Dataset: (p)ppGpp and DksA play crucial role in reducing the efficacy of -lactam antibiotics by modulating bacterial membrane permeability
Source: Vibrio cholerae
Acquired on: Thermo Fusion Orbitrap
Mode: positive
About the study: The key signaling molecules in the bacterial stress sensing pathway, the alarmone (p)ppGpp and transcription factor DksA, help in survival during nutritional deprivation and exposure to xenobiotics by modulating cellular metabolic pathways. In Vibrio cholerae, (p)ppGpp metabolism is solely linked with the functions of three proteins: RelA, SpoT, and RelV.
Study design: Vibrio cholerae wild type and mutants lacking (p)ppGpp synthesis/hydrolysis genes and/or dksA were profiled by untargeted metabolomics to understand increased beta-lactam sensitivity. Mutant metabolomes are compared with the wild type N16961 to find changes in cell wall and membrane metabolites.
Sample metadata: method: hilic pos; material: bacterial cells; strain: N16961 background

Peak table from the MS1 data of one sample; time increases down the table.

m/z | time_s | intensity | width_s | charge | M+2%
358.980 | 490 | 1.9e4 | 206 | - | -
346.740 | 490 | 1.1e4 | 131 | - | -
334.790 | 490 | 1.0e4 | 145 | - | -
444.652 | 490 | 5.7e3 | 53 | - | -
144.102 | 490 | 5.3e3 | 34 | - | -
178.873 | 491 | 4.7e4 | 53 | - | -
174.896 | 491 | 3.8e4 | 179 | - | -
466.682 | 491 | 5.9e3 | 51 | - | -
456.632 | 491 | 5.4e3 | 34 | - | -
416.915 | 493 | 8.7e3 | 168 | - | -
468.679 | 493 | 7.8e3 | 103 | - | -
115.050 | 493 | 7.7e3 | 295 | - | -
308.767 | 495 | 2.5e4 | 385 | - | -
96.928 | 495 | 1.6e4 | 703 | - | -
420.673 | 495 | 8.4e3 | 174 | - | -
252.863 | 495 | 6.8e3 | 129 | - | -
324.711 | 495 | 6.6e3 | 103 | - | -
444.405 | 495 | 5.6e3 | 60 | - | -
168.123 | 495 | 5.5e3 | 18 | - | -
384.696 | 498 | 1.8e4 | 337 | - | -
372.746 | 498 | 1.1e4 | 142 | - | -
366.731 | 498 | 8.3e3 | 119 | - | -
309.227 | 498 | 8.1e3 | 122 | - | -
546.653 | 498 | 7.7e3 | 122 | - | -
226.821 | 500 | 2.3e4 | 406 | - | -
408.723 | 500 | 8.2e3 | 163 | - | -
312.761 | 500 | 8.1e3 | 202 | - | -
195.122 | 502 | 9.6e3 | 14 | - | -
584.609 | 502 | 7.3e3 | 117 | - | -
306.740 | 502 | 6.7e3 | 135 | - | -
103.123 | 502 | 5.6e3 | 27 | - | -
289.237 | 504 | 9.1e3 | 506 | - | -
598.701 | 504 | 5.4e3 | 21 | - | -
133.097 | 506 | 1.3e4 | 14 | - | -
276.253 | 506 | 1.1e4 | 145 | - | -
260.197 | 506 | 7.7e3 | 7 | - | -
570.680 | 506 | 7.2e3 | 346 | - | -
110.071 | 506 | 5.5e3 | 89 | - | -
145.097 | 506 | 5.4e3 | 11 | - | -
315.253 | 507 | 8.0e3 | 223 | - | -
